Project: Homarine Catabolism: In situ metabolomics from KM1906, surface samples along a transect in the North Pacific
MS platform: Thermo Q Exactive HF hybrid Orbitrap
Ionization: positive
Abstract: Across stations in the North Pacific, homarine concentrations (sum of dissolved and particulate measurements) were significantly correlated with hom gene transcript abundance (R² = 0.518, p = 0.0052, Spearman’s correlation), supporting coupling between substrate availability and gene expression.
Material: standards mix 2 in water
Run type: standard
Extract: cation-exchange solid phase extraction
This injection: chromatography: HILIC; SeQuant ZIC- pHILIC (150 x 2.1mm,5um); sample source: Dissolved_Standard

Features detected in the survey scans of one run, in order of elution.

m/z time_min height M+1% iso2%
162.929 11.46 6.8e4 - -
234.918 11.46 6.0e4 - -
202.922 11.46 5.8e4 - -
140.959 11.46 5.4e4 - -
96.958 11.46 5.0e4 - -
203.956 11.46 4.7e4 - -
478.865 11.46 2.7e4 - -
278.903 11.48 1.1e5 - -
139.027 11.48 5.7e4 - -
396.916 11.48 5.2e4 32 -
300.885 11.48 5.0e4 - -
340.268 11.48 2.5e4 - -
268.893 11.48 2.3e4 - -
203.115 11.49 1.3e5 - -
231.024 11.49 1.1e5 - -
168.946 11.49 7.3e4 - -
209.042 11.49 4.8e4 - -
253.006 11.49 4.8e4 - -
426.010 11.49 2.7e4 - -
186.076 11.49 2.3e4 - -
136.062 11.51 7.7e4 - -
410.166 11.51 3.5e4 - -
322.910 11.51 3.4e4 - -
214.984 11.51 2.4e4 - -
438.197 11.51 2.4e4 - -
382.877 11.51 2.0e4 - -
204.087 11.53 1.1e5 - -
146.118 11.53 6.3e4 - -
415.121 11.53 3.6e4 - -
384.403 11.53 2.3e4 - -
161.092 11.53 2.1e4 - -
169.050 11.53 2.1e4 - -
448.030 11.54 1.6e5 18 -
470.012 11.54 7.1e4 19 -
414.016 11.54 6.7e4 - -
717.116 11.54 2.5e4 - -
386.027 11.54 2.2e4 - -
174.011 11.54 2.2e4 - -
134.063 11.57 5.8e4 - -
695.134 11.57 2.2e4 - -
134.019 11.57 2.1e4 - -
190.126 11.57 2.0e4 - -
136.062 11.59 1.2e5 - -
504.025 11.59 2.4e4 - -
765.077 11.61 2.9e4 - -
72.045 11.62 8.2e4 - -
182.165 11.62 3.8e4 - -
161.128 11.62 2.6e4 - -
676.109 11.62 2.0e4 - -
340.035 11.64 6.2e4 - -
98.097 11.64 5.0e4 - -
131.082 11.64 3.0e4 - -
705.072 11.64 2.4e4 - -
191.164 11.64 2.0e4 - -
110.072 11.65 1.6e5 - -
764.076 11.65 6.5e4 - -
143.154 11.65 4.0e4 - -
210.123 11.65 2.1e4 - -
564.050 11.65 2.1e4 - -
675.107 11.67 7.3e4 68 -
542.069 11.67 5.8e4 - -
709.084 11.67 5.7e4 - -
686.599 11.67 3.4e4 - -
525.078 11.67 3.2e4 - -
708.582 11.67 2.7e4 - -
752.620 11.67 2.4e4 65 -
385.093 11.67 2.1e4 - -
303.137 11.67 2.1e4 - -
586.032 11.67 2.1e4 - -
547.060 11.67 2.0e4 - -
730.062 11.67 2.0e4 - -
697.089 11.68 5.5e4 - -
702.066 11.68 2.0e4 - -
351.535 11.68 2.0e4 - -
792.063 11.68 2.0e4 - -
214.006 11.70 8.0e4 - -
819.142 11.70 4.1e4 - -
697.591 11.70 2.2e4 - -
170.042 11.72 7.3e4 - -
724.083 11.72 5.9e4 68 -
245.080 11.72 3.1e4 - -
239.128 11.72 2.6e4 - -
70.029 11.72 2.2e4 - -
774.602 11.72 2.2e4 - -
192.024 11.73 1.5e5 - -
303.086 11.73 4.4e4 - -
763.610 11.73 4.1e4 78 -
253.999 11.73 3.4e4 - -
742.094 11.73 3.1e4 - -
398.041 11.73 2.9e4 - -
249.016 11.73 2.4e4 - -
112.062 11.75 1.2e5 - -
96.056 11.75 4.3e4 - -
86.097 11.75 3.6e4 - -
84.056 11.75 3.2e4 - -
369.031 11.75 2.9e4 - -
120.056 11.75 2.9e4 - -
85.051 11.75 2.8e4 - -
227.231 11.75 2.5e4 - -
107.061 11.75 2.2e4 - -
95.061 11.76 1.2e5 - -
355.021 11.76 4.2e4 - -
841.123 11.76 4.2e4 - -
226.038 11.76 4.0e4 - -
210.196 11.76 2.9e4 - -
128.107 11.76 2.4e4 - -
273.127 11.76 2.2e4 - -
138.022 11.78 6.1e4 - -
241.155 11.78 4.7e4 - -
111.056 11.78 4.2e4 - -
276.033 11.78 3.3e4 - -
268.250 11.78 3.3e4 - -
377.004 11.78 2.8e4 - -
235.006 11.78 2.6e4 - -
426.103 11.81 8.3e4 - -
221.978 11.81 6.4e4 - -
311.070 11.81 3.8e4 - -
241.023 11.81 3.3e4 - -
111.075 11.81 2.7e4 - -
201.090 11.81 2.7e4 - -
152.082 11.81 2.5e4 - -
157.080 11.81 2.5e4 - -
305.961 11.81 2.4e4 - -
91.051 11.81 2.1e4 - -
173.059 11.82 6.4e4 - -
333.040 11.82 5.9e4 - -
404.121 11.82 5.8e4 - -
93.045 11.82 5.8e4 - -
311.058 11.82 4.9e4 - -
211.091 11.82 3.0e4 - -
306.087 11.82 2.6e4 - -
290.110 11.82 2.4e4 - -
116.002 11.82 2.3e4 - -
219.041 11.84 9.7e4 - -
293.060 11.84 4.8e4 - -
122.071 11.84 4.4e4 - -
346.071 11.84 2.1e4 - -
181.108 11.86 1.7e5 - -
209.103 11.86 6.3e4 - -
448.085 11.86 5.0e4 - -
475.203 11.86 4.3e4 - -
164.082 11.86 3.7e4 - -
193.988 11.86 3.1e4 - -
215.970 11.86 2.8e4 - -
468.052 11.86 2.7e4 - -
141.113 11.87 5.0e4 - -
91.042 11.87 4.7e4 - -
60.058 11.87 4.1e4 - -
265.104 11.87 3.4e4 - -
250.093 11.87 2.5e4 - -
453.220 11.87 2.3e4 - -
180.077 11.87 2.3e4 - -
377.042 11.87 2.3e4 - -
217.013 11.87 2.0e4 - -
117.066 11.87 2.0e4 - -
198.087 11.89 9.0e4 - -
305.091 11.89 6.2e4 - -
197.042 11.89 5.1e4 - -
446.070 11.89 5.0e4 - -
382.139 11.89 3.0e4 - -
438.202 11.89 2.9e4 - -
201.992 11.89 2.8e4 - -
122.097 11.89 2.7e4 - -
138.066 11.89 2.4e4 - -
519.167 11.89 2.3e4 - -
265.070 11.90 9.3e4 - -
424.087 11.90 6.2e4 - -
374.988 11.92 5.7e4 - -
295.063 11.92 5.2e4 - -
353.006 11.92 3.3e4 - -
305.053 11.92 3.2e4 - -
106.050 11.92 2.6e4 - -
492.037 11.92 2.1e4 - -
350.990 11.93 6.1e4 - -
317.045 11.93 5.1e4 - -
155.020 11.93 3.2e4 - -
366.144 11.93 2.9e4 - -
388.126 11.93 2.9e4 - -
396.970 11.93 2.4e4 - -
124.041 11.93 2.3e4 - -
231.994 11.95 4.5e4 - -
410.108 11.95 3.6e4 - -
77.039 11.95 3.1e4 - -
274.017 11.95 2.2e4 - -
293.047 11.96 6.9e4 - -
259.955 11.96 4.6e4 - -
254.972 11.96 4.6e4 - -
156.013 11.96 4.3e4 - -
361.009 11.96 2.9e4 - -
339.027 11.96 2.7e4 - -
366.955 11.96 2.0e4 - -
219.963 11.98 1.4e5 - -
337.011 11.98 8.5e4 - -
372.972 11.98 5.7e4 - -
136.006 11.98 4.7e4 - -
238.995 11.98 3.4e4 - -
432.090 11.98 2.9e4 - -
74.024 11.98 2.4e4 - -
193.095 11.98 2.1e4 - -
232.990 11.99 5.5e4 - -
253.976 11.99 3.0e4 - -
116.993 12.01 5.1e4 - -
380.975 12.01 2.8e4 - -
394.954 12.01 2.2e4 - -
89.035 12.01 2.2e4 - -
540.097 12.01 2.2e4 - -
123.011 12.02 5.0e4 - -
253.938 12.02 2.4e4 - -
358.993 12.04 6.1e4 - -
199.976 12.04 3.7e4 - -
164.038 12.04 3.1e4 - -
476.042 12.04 2.5e4 - -
352.976 12.04 2.4e4 - -
141.037 12.04 2.2e4 - -
454.060 12.04 2.1e4 - -
499.180 12.04 2.0e4 - -
440.081 12.06 3.2e4 - -
177.993 12.06 3.0e4 - -
457.970 12.06 2.4e4 - -
169.050 12.06 2.1e4 - -
227.053 12.07 8.9e4 - -
301.050 12.07 8.2e4 14 -
243.026 12.07 2.7e4 - -
323.032 12.09 7.4e4 - -
279.068 12.09 7.3e4 - -
203.046 12.09 6.3e4 - -
260.038 12.09 6.2e4 - -
225.028 12.09 5.0e4 - -
185.096 12.09 2.6e4 - -
217.977 12.09 2.4e4 - -
504.136 12.10 9.5e4 17 -
345.014 12.10 5.8e4 - -
134.063 12.10 5.3e4 - -
122.007 12.10 4.8e4 - -
249.035 12.10 4.7e4 - -
259.004 12.10 4.7e4 - -
283.949 12.10 2.3e4 - -
219.011 12.10 2.2e4 - -
271.016 12.10 2.1e4 - -
157.064 12.12 2.4e4 - -
244.060 12.12 2.4e4 - -
323.941 12.12 2.2e4 - -
214.984 12.12 2.2e4 - -
526.118 12.13 4.3e4 - -
122.027 12.13 2.5e4 - -
482.154 12.13 2.1e4 - -
190.126 12.15 2.1e4 - -
128.107 12.15 2.1e4 - -
144.993 12.15 2.1e4 - -
289.966 12.16 4.6e4 - -
477.108 12.16 2.0e4 - -
315.921 12.18 2.1e4 - -
270.008 12.20 2.6e4 - -
116.002 12.20 2.2e4 - -
78.956 12.21 3.3e4 - -
279.903 12.21 2.2e4 - -
176.103 12.21 2.2e4 - -
275.928 12.21 2.1e4 - -
248.026 12.23 6.0e4 - -
300.885 12.23 4.4e4 - -
452.881 12.23 2.1e4 - -
164.067 12.24 1.4e5 - -
342.064 12.24 1.2e5 - -
168.946 12.24 7.4e4 - -
359.091 12.24 7.0e4 - -
234.918 12.24 6.3e4 - -
203.956 12.24 5.2e4 - -
240.918 12.24 3.6e4 - -
322.910 12.24 3.1e4 - -
268.893 12.24 2.9e4 - -
316.188 12.24 2.5e4 - -
107.967 12.24 2.2e4 - -
280.900 12.24 2.1e4 - -
386.028 12.26 8.0e4 16 -
202.922 12.26 6.7e4 - -
364.046 12.26 4.5e4 - -
186.944 12.26 3.0e4 - -
277.098 12.26 2.3e4 - -
72.045 12.26 2.2e4 - -
378.862 12.26 2.1e4 - -
162.929 12.28 7.5e4 - -
356.880 12.28 4.0e4 - -
100.113 12.29 1.2e5 - -
267.045 12.29 6.4e4 - -
478.865 12.29 2.2e4 - -
291.990 12.29 2.1e4 - -
274.910 12.29 2.0e4 - -
60.064 12.31 1.3e5 - -
115.123 12.31 1.1e5 - -
102.128 12.31 8.2e4 - -
137.984 12.31 7.9e4 - -
180.044 12.31 6.0e4 - -
184.181 12.31 5.2e4 - -
399.145 12.31 4.8e4 - -
388.091 12.31 3.2e4 - -
136.950 12.31 2.7e4 - -
202.071 12.31 2.5e4 - -
399.891 12.31 2.5e4 - -
321.049 12.31 2.1e4 - -
343.067 12.31 2.0e4 - -
164.136 12.34 2.2e4 - -
471.070 12.35 7.0e4 - -
660.038 12.35 4.2e4 - -
406.132 12.35 4.0e4 - -
238.967 12.37 8.5e4 - -
626.025 12.37 4.6e4 - -
273.976 12.37 2.3e4 - -
533.070 12.37 2.1e4 - -
109.029 12.37 2.0e4 - -
136.043 12.39 4.5e4 - -
483.076 12.39 2.0e4 - -
604.043 12.40 1.2e5 21 -
449.088 12.40 1.2e5 - -
291.044 12.40 1.1e5 - -
294.962 12.40 1.0e5 - -
421.063 12.40 2.9e4 - -
581.079 12.40 2.8e4 - -
682.021 12.40 2.6e4 - -
313.026 12.40 2.5e4 - -
405.085 12.40 2.3e4 - -
304.248 12.40 2.0e4 - -
638.056 12.42 6.0e4 - -
60.058 12.42 4.3e4 - -
422.097 12.42 3.3e4 - -
342.139 12.43 3.2e4 - -
537.120 12.45 1.3e5 19 -
250.998 12.45 1.2e5 - -
224.972 12.45 4.4e4 - -
213.160 12.45 3.3e4 - -
258.011 12.45 2.3e4 - -
367.016 12.45 2.3e4 - -
259.982 12.45 2.1e4 - -
325.113 12.46 1.6e5 16 -
559.101 12.46 1.1e5 - -
576.193 12.46 9.5e4 22 -
515.138 12.46 9.1e4 - -
85.029 12.46 6.7e4 - -
145.050 12.46 4.7e4 - -
388.998 12.46 4.0e4 - -
222.022 12.46 3.7e4 - -
345.035 12.46 3.6e4 - -
702.266 12.46 3.3e4 - -
378.975 12.46 3.2e4 - -
261.016 12.46 3.0e4 - -
219.989 12.46 3.0e4 - -
754.074 12.46 2.8e4 - -
239.128 12.46 2.6e4 - -
521.082 12.46 2.5e4 - -
699.110 12.46 2.4e4 - -
469.080 12.46 2.3e4 - -
277.093 12.46 2.3e4 - -
376.954 12.46 2.3e4 - -
84.058 12.46 2.2e4 - -
190.047 12.48 6.1e4 - -
615.097 12.48 6.1e4 - -
527.096 12.48 5.5e4 - -
637.074 12.48 4.9e4 - -
141.139 12.48 3.5e4 - -
667.104 12.48 3.2e4 - -
443.083 12.48 2.8e4 - -
434.971 12.48 2.6e4 - -
420.332 12.48 2.3e4 - -
410.980 12.48 2.2e4 - -
230.065 12.48 2.2e4 - -
334.999 12.48 2.0e4 - -
198.007 12.49 6.3e4 - -
645.122 12.49 4.0e4 - -
483.120 12.49 3.4e4 - -
350.957 12.49 3.0e4 - -
492.324 12.49 2.6e4 - -
324.988 12.51 9.6e4 - -
436.998 12.51 4.6e4 - -
639.106 12.51 4.5e4 - -
142.996 12.51 2.0e4 - -
499.097 12.53 6.9e4 - -
223.056 12.53 5.4e4 - -
178.972 12.53 4.3e4 - -
127.039 12.53 3.9e4 - -
77.039 12.53 3.4e4 - -
617.123 12.53 2.5e4 - -
227.227 12.53 2.1e4 - -
346.970 12.53 2.0e4 - -
281.012 12.54 2.9e4 - -
170.154 12.54 2.4e4 - -
275.007 12.56 8.5e4 - -
126.066 12.56 2.1e4 - -
100.040 12.56 2.0e4 - -
322.038 12.57 6.5e4 - -
296.989 12.57 6.0e4 - -
359.002 12.57 4.9e4 - -
472.001 12.57 4.1e4 - -
446.187 12.57 4.1e4 - -
304.010 12.57 2.8e4 - -
430.042 12.57 2.4e4 - -
66.035 12.57 2.2e4 - -
377.057 12.57 2.0e4 - -
338.016 12.59 7.3e4 - -
281.024 12.59 5.6e4 - -
344.127 12.59 3.9e4 - -
382.130 12.59 3.4e4 - -
